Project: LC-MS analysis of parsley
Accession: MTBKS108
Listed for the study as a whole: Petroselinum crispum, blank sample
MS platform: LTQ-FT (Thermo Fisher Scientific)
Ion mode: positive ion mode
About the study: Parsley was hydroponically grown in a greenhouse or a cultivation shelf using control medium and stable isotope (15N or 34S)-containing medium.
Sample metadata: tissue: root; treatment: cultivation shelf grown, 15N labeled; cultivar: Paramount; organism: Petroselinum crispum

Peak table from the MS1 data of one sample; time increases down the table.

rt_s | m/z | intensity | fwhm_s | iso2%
705 | 220.7264 | 3.4e4 | 11 | -
705 | 527.0724 | 3.3e4 | 32 | -
705 | 327.4552 | 3.0e4 | 11 | -
706 | 888.3905 | 1.1e5 | 15 | -
706 | 518.4637 | 1.1e5 | 26 | -
706 | 1131.4845 | 1.0e5 | 11 | -
706 | 613.6922 | 1.0e5 | 28 | -
706 | 983.0876 | 1.0e5 | 11 | -
706 | 839.1621 | 9.4e4 | 30 | -
706 | 933.7319 | 9.0e4 | 9 | -
706 | 740.3253 | 8.3e4 | 15 | -
706 | 480.4914 | 6.8e4 | 28 | -
706 | 425.2912 | 6.5e4 | 26 | -
706 | 1144.9916 | 6.5e4 | 7 | -
706 | 615.7941 | 6.2e4 | 26 | -
706 | 479.8502 | 6.1e4 | 26 | -
706 | 1230.5271 | 6.0e4 | 11 | -
706 | 751.7736 | 6.0e4 | 28 | -
706 | 1126.8354 | 6.0e4 | 24 | -
706 | 1020.7547 | 5.9e4 | 13 | -
706 | 790.0082 | 5.4e4 | 13 | -
706 | 960.9591 | 5.4e4 | 26 | -
706 | 864.3427 | 4.9e4 | 21 | -
706 | 448.2597 | 4.7e4 | 26 | -
706 | 1256.2909 | 4.6e4 | 11 | -
706 | 1180.1706 | 4.5e4 | 13 | -
706 | 1329.2382 | 4.4e4 | 9 | -
706 | 1279.5462 | 4.2e4 | 13 | -
706 | 519.9631 | 3.9e4 | 32 | -
706 | 1382.2657 | 2.8e4 | 17 | -
706 | 835.6855 | 2.7e4 | 21 | -
706 | 172.0731 | 2.5e4 | 24 | -
708 | 1122.3592 | 1.1e5 | 28 | -
708 | 1186.0139 | 1.1e5 | 11 | -
708 | 1296.3146 | 1.1e5 | 11 | -
708 | 1125.8729 | 9.7e4 | 30 | -
708 | 563.8358 | 9.7e4 | 30 | -
708 | 1283.8885 | 9.6e4 | 9 | -
708 | 1370.5931 | 9.0e4 | 6 | -
708 | 666.7927 | 8.6e4 | 15 | -
708 | 1481.6408 | 8.6e4 | 10 | -
708 | 1086.1393 | 8.4e4 | 11 | -
708 | 814.3573 | 7.2e4 | 15 | -
708 | 1230.1937 | 7.0e4 | 9 | -
708 | 481.7788 | 6.9e4 | 28 | -
708 | 593.2453 | 6.7e4 | 22 | -
708 | 642.2483 | 6.4e4 | 21 | -
708 | 1129.4096 | 6.1e4 | 30 | -
708 | 885.3795 | 5.5e4 | 15 | -
708 | 1184.5139 | 5.3e4 | 9 | -
708 | 1069.7756 | 4.9e4 | 11 | -
708 | 921.7126 | 4.8e4 | 11 | -
708 | 444.1998 | 4.4e4 | 13 | -
708 | 938.6984 | 4.4e4 | 13 | -
708 | 517.3448 | 4.4e4 | 26 | -
708 | 740.9895 | 4.0e4 | 13 | -
708 | 839.0357 | 3.7e4 | 9 | -
708 | 844.0865 | 3.2e4 | 26 | -
708 | 516.8494 | 3.0e4 | 24 | -
708 | 815.3228 | 2.9e4 | 15 | -
710 | 962.9169 | 1.2e5 | 17 | -
710 | 1037.9521 | 1.1e5 | 15 | -
710 | 1222.2800 | 1.0e5 | 10 | -
710 | 847.0693 | 9.6e4 | 28 | -
710 | 502.6164 | 9.3e4 | 28 | -
710 | 1223.0299 | 8.7e4 | 7 | -
710 | 1333.2413 | 8.0e4 | 11 | -
710 | 1148.2490 | 8.0e4 | 10 | -
710 | 1036.4505 | 7.9e4 | 13 | -
710 | 1370.8448 | 7.4e4 | 7 | -
710 | 1234.2013 | 7.4e4 | 10 | -
710 | 1135.4951 | 7.4e4 | 11 | -
710 | 1367.3376 | 7.3e4 | 13 | -
710 | 483.0734 | 7.1e4 | 26 | -
710 | 1334.0749 | 6.8e4 | 10 | -
710 | 1260.0477 | 6.6e4 | 9 | -
710 | 520.0886 | 5.6e4 | 26 | -
710 | 1111.2322 | 4.9e4 | 7 | -
712 | 1148.5011 | 9.4e4 | 11 | -
712 | 519.2279 | 9.2e4 | 15 | -
712 | 1185.0143 | 8.4e4 | 11 | -
712 | 502.6104 | 8.0e4 | 24 | -
712 | 1036.9518 | 7.8e4 | 19 | -
712 | 1333.3271 | 7.7e4 | 9 | -
712 | 394.9134 | 7.6e4 | 21 | -
712 | 1259.2958 | 7.6e4 | 10 | -
712 | 562.5125 | 6.1e4 | 24 | -
712 | 368.5866 | 5.5e4 | 21 | -
712 | 1333.8263 | 5.5e4 | 10 | -
712 | 297.1287 | 5.2e4 | 22 | -
712 | 1037.3963 | 4.4e4 | 15 | -
712 | 889.3473 | 4.4e4 | 15 | -
712 | 971.7319 | 3.6e4 | 17 | -
714 | 1105.7003 | 8.2e4 | 19 | -
714 | 966.1224 | 7.4e4 | 30 | -
714 | 1110.9818 | 6.8e4 | 15 | -
714 | 671.9631 | 6.6e4 | 28 | -
714 | 742.3257 | 6.5e4 | 15 | -
714 | 872.6905 | 6.1e4 | 17 | -
714 | 922.0446 | 5.6e4 | 15 | -
